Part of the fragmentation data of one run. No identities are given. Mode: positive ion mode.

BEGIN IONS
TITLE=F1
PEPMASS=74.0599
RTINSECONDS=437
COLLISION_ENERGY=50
46.0650 100
74.0601 5
END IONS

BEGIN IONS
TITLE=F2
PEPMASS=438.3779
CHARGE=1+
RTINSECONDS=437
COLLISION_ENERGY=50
89.0600 100
198.7876 56
368.4106 55
94.9531 52
END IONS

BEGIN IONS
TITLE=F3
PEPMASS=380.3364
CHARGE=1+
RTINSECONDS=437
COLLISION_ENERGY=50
77.6717 100
160.7609 96
339.8985 96
51.5627 95
104.2262 86
END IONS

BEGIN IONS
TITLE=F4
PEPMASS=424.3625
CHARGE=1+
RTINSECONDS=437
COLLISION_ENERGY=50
108.3684 100
178.3504 95
131.7234 91
71.4891 91
117.5952 90
151.3542 87
END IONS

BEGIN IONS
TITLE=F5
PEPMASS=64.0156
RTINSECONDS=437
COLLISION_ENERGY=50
41.4299 100
42.0155 88
52.7700 86
55.7009 86
53.0841 81
49.2300 78
48.0988 78
43.1624 77
60.2776 76
44.6723 74
49.8974 74
40.5030 73
53.2999 73
52.8548 73
END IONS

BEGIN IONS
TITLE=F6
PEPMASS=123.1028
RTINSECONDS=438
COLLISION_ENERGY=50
76.0941 100
80.0494 71
106.0294 25
END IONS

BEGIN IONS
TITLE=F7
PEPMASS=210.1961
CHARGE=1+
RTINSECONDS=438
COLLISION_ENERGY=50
139.1228 100
148.8735 79
54.0032 74
157.2016 70
59.9298 69
END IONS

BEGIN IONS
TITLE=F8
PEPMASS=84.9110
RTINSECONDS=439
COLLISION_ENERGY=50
84.9111 100
57.0751 2
80.9011 2
74.9413 2
78.0546 2
41.9167 2
76.9513 2
75.9970 2
45.0706 2
74.9354 2
END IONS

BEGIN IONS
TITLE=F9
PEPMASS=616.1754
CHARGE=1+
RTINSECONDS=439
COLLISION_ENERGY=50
616.1762 100
557.1623 74
498.1501 67
497.1431 46
483.1266 13
482.1180 9
496.1333 5
460.1846 5
161.9906 4
336.3624 4
165.8727 4
82.8809 4
446.8016 4
278.8891 4
END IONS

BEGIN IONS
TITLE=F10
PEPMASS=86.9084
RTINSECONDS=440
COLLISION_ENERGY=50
86.9085 100
61.9807 4
49.0633 4
47.9388 3
END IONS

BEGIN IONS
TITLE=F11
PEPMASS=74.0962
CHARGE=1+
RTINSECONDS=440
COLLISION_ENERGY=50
74.0963 100
46.0650 11
END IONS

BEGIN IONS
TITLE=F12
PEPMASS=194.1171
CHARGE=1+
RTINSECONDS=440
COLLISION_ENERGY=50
135.0439 100
194.1171 67
58.0651 24
107.0495 18
END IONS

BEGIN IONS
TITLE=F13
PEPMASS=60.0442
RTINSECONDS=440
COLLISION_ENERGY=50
60.0443 100
43.0178 37
42.0338 2
END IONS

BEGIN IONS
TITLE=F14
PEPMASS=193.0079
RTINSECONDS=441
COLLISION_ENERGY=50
94.9930 100
61.9476 99
45.9987 93
71.0033 89
75.9978 88
56.9769 87
160.0994 81
167.8265 80
95.0246 79
172.1296 79
159.0830 78
137.9370 78
73.9348 75
160.8178 75
END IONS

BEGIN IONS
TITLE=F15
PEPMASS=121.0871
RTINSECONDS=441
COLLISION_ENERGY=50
74.0784 100
121.0870 29
94.9348 5
72.6942 5
45.3891 5
117.5659 5
71.2589 4
45.1237 4
END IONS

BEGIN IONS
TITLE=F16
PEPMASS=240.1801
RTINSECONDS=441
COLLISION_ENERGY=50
137.4965 100
184.3410 97
142.5516 97
54.7575 84
74.5668 83
82.8523 80
81.1761 79
107.3499 79
119.2297 78
54.2999 77
79.4740 76
END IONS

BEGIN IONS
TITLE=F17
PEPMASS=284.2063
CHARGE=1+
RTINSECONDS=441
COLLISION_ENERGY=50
266.9499 100
217.3457 79
97.1186 79
86.5297 77
104.2689 75
54.1262 71
68.9601 67
END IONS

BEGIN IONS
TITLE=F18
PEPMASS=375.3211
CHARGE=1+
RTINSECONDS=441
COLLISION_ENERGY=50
60.0256 100
62.2144 86
110.5219 83
87.2636 81
74.1837 71
180.6372 70
END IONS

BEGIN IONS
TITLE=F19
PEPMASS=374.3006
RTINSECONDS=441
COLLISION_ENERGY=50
285.8477 100
253.8463 90
55.9297 89
223.1059 84
END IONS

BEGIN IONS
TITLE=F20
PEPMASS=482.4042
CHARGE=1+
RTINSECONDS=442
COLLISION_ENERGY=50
81.9690 100
113.6787 99
186.2608 89
END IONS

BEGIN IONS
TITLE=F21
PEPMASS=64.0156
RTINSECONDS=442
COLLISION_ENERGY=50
53.7629 100
END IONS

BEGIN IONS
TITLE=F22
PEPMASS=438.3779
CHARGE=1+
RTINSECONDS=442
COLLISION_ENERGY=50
133.0853 100
427.6716 65
89.0597 65
160.0164 63
222.2340 57
END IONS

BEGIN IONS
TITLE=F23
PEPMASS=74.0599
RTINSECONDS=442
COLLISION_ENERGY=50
46.0650 100
END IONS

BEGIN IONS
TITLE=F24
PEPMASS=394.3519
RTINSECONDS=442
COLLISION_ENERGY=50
140.2684 100
64.9021 96
156.8494 95
90.5242 88
END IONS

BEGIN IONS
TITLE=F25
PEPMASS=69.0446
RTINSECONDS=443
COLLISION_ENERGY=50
69.0446 100
55.0750 13
47.2495 10
62.2747 10
43.6962 10
END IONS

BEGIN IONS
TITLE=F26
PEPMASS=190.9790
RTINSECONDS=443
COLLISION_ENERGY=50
126.6862 100
70.0290 99
86.6444 99
57.2567 92
118.3670 87
78.5209 84
END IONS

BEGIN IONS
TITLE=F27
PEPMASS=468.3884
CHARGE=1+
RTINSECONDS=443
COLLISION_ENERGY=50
133.0872 100
136.3090 93
228.4274 88
272.3952 88
72.3109 79
53.9366 78
END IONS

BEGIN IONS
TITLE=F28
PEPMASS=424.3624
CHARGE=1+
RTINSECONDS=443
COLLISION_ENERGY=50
57.1012 100
127.2722 99
84.2224 90
139.1903 86
159.4830 85
99.5253 85
91.8180 78
95.9461 77
END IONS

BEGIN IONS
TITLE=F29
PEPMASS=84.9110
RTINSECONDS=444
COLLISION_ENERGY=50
84.9111 100
84.9326 1
END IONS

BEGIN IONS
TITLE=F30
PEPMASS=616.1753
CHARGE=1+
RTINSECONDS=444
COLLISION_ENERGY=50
616.1752 100
498.1497 78
557.1624 75
497.1411 52
483.1295 13
482.1204 11
481.1148 5
71.9041 5
END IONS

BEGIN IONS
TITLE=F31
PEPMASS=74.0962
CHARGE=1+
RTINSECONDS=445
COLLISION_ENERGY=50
74.0963 100
46.0650 11
END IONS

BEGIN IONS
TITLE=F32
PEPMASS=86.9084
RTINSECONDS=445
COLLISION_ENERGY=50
86.9084 100
62.7968 1
END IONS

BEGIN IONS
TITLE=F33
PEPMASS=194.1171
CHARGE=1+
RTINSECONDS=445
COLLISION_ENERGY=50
135.0439 100
194.1170 57
58.0651 34
107.0489 25
END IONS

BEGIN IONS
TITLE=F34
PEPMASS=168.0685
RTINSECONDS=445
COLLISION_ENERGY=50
168.0688 100
87.9723 36
100.7967 34
123.0114 29
52.3071 29
47.1001 28
40.5526 27
END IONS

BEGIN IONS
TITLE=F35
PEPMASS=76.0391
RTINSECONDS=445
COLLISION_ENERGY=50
76.0395 100
53.9210 85
END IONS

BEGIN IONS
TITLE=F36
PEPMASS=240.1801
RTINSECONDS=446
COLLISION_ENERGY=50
139.7386 100
54.1712 90
104.8665 89
51.5170 86
74.3627 83
68.7798 83
91.9839 82
71.4536 80
END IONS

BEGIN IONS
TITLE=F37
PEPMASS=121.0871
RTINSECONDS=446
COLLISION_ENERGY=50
74.0784 100
121.0875 26
47.7322 6
43.3749 6
43.6708 6
102.4548 6
88.4027 6
END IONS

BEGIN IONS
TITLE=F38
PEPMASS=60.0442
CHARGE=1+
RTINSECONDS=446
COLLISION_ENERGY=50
60.0443 100
43.0178 37
42.0338 2
END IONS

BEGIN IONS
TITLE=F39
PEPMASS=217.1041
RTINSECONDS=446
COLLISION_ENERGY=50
217.1049 100
134.7517 48
84.3394 46
134.9894 46
62.4071 44
172.5992 44
END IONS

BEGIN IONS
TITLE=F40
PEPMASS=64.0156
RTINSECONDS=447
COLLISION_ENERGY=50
59.4818 100
52.9084 97
END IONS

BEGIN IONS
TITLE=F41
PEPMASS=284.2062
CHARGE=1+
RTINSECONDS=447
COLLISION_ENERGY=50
256.3125 100
56.9474 69
65.9244 69
251.1104 68
END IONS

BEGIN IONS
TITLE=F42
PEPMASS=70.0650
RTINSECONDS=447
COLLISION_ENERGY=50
70.0650 100
42.8195 11
END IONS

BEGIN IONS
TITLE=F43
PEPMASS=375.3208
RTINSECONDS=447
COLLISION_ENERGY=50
102.3127 100
229.6562 100
72.1231 99
71.6869 95
54.9102 95
76.2953 95
END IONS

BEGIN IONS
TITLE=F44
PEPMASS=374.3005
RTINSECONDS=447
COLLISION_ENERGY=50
242.0443 100
148.5528 88
73.2725 87
224.8329 85
164.7786 83
END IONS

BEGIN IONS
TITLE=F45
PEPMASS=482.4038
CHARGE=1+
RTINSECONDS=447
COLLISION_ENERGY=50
89.0594 100
443.9274 94
345.7014 86
383.8256 85
211.9768 81
98.9369 79
189.8203 78
END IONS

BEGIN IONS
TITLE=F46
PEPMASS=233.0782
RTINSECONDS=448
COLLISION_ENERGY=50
218.1338 100
74.0744 98
86.0437 82
129.9124 82
END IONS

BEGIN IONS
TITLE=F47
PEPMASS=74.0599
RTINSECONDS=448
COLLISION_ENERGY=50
46.0650 100
END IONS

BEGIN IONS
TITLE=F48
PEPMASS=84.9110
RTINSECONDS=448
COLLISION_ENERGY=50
84.9111 100
56.9722 1
END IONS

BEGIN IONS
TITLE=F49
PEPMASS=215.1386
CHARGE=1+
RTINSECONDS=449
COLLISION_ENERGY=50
215.1382 100
82.2805 18
END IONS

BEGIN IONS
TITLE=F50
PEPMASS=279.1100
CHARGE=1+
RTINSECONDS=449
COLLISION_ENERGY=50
102.5975 100
268.6810 87
177.7920 87
103.3420 86
275.4236 80
END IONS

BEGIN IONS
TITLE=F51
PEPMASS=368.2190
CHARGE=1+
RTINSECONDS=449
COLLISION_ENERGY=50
83.7414 100
92.8832 99
119.1909 96
84.3139 93
80.6684 88
53.6516 88
END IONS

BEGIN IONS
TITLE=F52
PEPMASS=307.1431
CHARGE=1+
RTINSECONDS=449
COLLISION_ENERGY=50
56.2933 100
97.3819 89
59.2086 87
84.1574 83
END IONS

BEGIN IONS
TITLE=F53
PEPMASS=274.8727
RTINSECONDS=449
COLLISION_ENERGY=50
122.9247 100
135.9409 32
67.9883 29
180.9767 28
141.0037 27
184.1847 26
END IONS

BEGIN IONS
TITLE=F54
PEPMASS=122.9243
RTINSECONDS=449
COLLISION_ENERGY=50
76.0943 100
80.0495 37
95.0494 30
END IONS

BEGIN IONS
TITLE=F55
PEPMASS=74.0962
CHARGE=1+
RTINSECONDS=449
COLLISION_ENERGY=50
74.0964 100
46.0651 12
END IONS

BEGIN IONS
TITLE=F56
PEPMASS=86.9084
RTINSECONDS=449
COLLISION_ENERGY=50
86.9085 100
50.9140 3
57.1761 3
72.3323 3
59.8573 2
END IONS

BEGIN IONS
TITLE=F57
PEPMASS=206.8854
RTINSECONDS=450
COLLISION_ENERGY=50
122.9247 100
131.3379 26
96.5467 24
94.2749 22
63.8033 21
66.0794 21
111.5661 21
111.1333 20
END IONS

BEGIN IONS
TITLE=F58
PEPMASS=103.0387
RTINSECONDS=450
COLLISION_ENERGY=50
86.0965 100
58.0650 85
99.0837 71
61.9526 64
END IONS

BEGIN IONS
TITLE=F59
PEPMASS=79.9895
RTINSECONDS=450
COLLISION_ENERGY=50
52.7554 100
END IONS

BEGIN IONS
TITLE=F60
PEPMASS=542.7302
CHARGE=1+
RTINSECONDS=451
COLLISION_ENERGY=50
122.9243 100
206.8863 32
63.5934 5
64.3364 5
END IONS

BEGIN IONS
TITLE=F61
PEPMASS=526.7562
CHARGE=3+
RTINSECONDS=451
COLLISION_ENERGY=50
269.6490 100
1227.1039 99
615.0161 99
309.6415 98
173.3469 94
632.1373 93
815.3553 92
152.2830 85
END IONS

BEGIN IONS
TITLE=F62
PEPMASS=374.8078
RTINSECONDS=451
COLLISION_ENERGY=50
122.9246 100
279.2019 66
210.2207 53
56.0150 52
294.1763 48
END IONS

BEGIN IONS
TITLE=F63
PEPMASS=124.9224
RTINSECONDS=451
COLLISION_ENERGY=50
40.9612 100
93.2242 10
49.4811 10
90.4252 9
53.2873 9
73.3502 9
END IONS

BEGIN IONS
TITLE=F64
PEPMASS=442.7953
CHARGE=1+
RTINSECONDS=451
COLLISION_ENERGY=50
122.9249 100
285.8637 63
53.9449 56
END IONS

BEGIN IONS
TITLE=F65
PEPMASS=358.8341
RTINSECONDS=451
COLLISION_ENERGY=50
58.8305 100
94.2742 92
71.8375 91
223.2087 87
184.2478 86
309.7055 83
79.4317 80
77.5493 78
62.1979 78
67.6612 76
165.1133 75
END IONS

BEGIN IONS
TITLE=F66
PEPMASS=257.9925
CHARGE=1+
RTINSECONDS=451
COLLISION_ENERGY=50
55.1958 100
159.5833 85
END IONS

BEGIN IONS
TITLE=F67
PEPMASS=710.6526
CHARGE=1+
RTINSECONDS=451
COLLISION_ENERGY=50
122.9244 100
206.8855 53
290.8462 20
186.8004 13
212.1485 12
END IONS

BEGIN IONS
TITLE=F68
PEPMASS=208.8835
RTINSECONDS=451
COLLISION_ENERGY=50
124.9226 100
198.9818 69
51.0659 60
66.2908 58
END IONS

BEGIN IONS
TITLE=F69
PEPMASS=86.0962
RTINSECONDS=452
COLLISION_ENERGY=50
86.0964 100
44.0495 72
45.9351 56
77.9439 43
62.0628 39
END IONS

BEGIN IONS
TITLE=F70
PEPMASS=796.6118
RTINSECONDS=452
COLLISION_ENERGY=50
122.9246 100
206.8859 45
290.8485 27
124.9226 26
208.8828 23
318.3014 17
444.5399 16
86.0790 15
END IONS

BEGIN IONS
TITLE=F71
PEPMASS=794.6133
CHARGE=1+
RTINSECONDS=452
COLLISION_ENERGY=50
122.9244 100
206.8856 52
290.8473 22
194.0759 8
477.1831 8
338.9251 7
337.1684 7
END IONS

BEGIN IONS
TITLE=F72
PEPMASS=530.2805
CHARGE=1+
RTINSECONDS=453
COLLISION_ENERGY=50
110.0714 100
220.1075 65
389.4601 30
180.1021 26
END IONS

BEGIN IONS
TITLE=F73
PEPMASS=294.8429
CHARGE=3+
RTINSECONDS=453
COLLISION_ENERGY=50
124.9222 100
228.4269 67
629.3104 66
139.8704 62
541.0519 62
98.6683 61
307.7833 59
283.8632 58
307.9654 57
244.2068 55
END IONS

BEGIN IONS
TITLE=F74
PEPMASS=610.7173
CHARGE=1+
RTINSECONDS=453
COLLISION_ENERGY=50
122.9252 100
152.2015 74
83.9925 71
116.8981 69
END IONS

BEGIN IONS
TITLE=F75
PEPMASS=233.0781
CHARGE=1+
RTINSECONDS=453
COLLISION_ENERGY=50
122.8832 100
95.1421 95
60.2845 87
229.4544 87
61.9660 83
END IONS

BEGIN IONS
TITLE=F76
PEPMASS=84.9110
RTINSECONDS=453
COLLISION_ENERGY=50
84.9110 100
47.0123 7
42.9045 6
59.0562 6
66.9847 5
56.9361 5
73.8781 5
82.0182 5
71.0969 5
59.9878 5
40.9486 5
73.9617 4
40.9271 4
END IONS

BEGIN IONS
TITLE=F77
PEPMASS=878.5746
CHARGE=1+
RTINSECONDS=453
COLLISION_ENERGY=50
122.9245 100
290.8468 48
206.8855 48
105.1003 9
768.3309 8
END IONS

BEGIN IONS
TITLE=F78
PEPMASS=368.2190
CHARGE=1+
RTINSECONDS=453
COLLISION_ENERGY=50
51.6391 100
93.3995 92
231.1973 91
162.5916 87
179.7143 85
350.8059 78
END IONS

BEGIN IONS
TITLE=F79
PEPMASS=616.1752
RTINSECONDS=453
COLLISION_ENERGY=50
616.1716 100
557.1609 59
498.1513 59
497.1432 33
332.9312 14
END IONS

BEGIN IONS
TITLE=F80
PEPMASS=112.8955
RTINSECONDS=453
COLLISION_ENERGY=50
96.0807 100
70.0650 82
44.0495 30
112.8963 28
END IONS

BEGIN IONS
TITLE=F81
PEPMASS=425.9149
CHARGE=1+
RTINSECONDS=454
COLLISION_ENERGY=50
257.9935 100
61.2084 91
69.7842 80
193.9711 79
161.4131 77
198.4646 75
64.7487 72
315.5309 69
53.9096 65
53.1100 64
END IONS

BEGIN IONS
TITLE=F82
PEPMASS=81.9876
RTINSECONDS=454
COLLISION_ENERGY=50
40.9612 100
78.5095 15
58.3053 14
73.2153 13
END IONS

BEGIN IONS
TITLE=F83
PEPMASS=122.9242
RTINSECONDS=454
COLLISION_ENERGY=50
122.9243 100
76.0942 50
80.0498 24
95.0491 23
68.0010 18
94.9300 16
END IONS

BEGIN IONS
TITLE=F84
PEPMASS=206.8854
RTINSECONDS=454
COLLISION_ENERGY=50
122.9244 100
48.1717 3
68.5337 3
96.5113 2
END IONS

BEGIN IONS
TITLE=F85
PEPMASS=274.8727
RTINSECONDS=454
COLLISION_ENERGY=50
122.9244 100
55.2269 29
93.6938 29
96.4066 28
108.7398 27
94.7635 25
113.4106 22
END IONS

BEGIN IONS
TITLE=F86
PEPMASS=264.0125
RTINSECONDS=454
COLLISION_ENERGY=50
78.3656 100
82.8585 97
125.7971 88
50.2407 81
74.2304 80
180.6604 79
END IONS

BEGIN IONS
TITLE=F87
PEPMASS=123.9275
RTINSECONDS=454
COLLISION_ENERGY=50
90.4526 100
42.9877 71
END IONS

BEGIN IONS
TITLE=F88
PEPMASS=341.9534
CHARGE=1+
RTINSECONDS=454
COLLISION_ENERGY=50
310.5468 100
174.7344 98
58.1523 96
59.9093 95
105.2013 90
100.2187 89
104.4101 88
184.1018 88
66.0625 86
100.7982 83
167.2792 82
END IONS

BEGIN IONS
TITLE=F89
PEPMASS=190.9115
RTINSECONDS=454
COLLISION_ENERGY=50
50.9368 100
165.7930 94
113.1093 94
56.0085 94
123.8721 85
END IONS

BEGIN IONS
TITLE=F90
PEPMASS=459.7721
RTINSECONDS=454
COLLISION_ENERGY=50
122.9242 100
228.4291 68
119.2536 64
108.9973 64
378.0165 59
111.6230 57
END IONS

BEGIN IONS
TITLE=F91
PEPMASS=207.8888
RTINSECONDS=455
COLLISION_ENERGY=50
61.0130 100
70.1472 99
105.9097 94
86.6705 93
151.3748 90
64.8335 79
END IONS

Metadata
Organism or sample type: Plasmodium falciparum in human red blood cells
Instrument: Thermo Orbitrap Exploris 240
Sample: strain: PfD7-GFP; material: red blood cells; time: 12 h; dose: 41 µM; health: infected; chromatography: HILIC; Atlantis Premier BEH Z-HILIC (100 x 2.1mm, 1.7um)
Project: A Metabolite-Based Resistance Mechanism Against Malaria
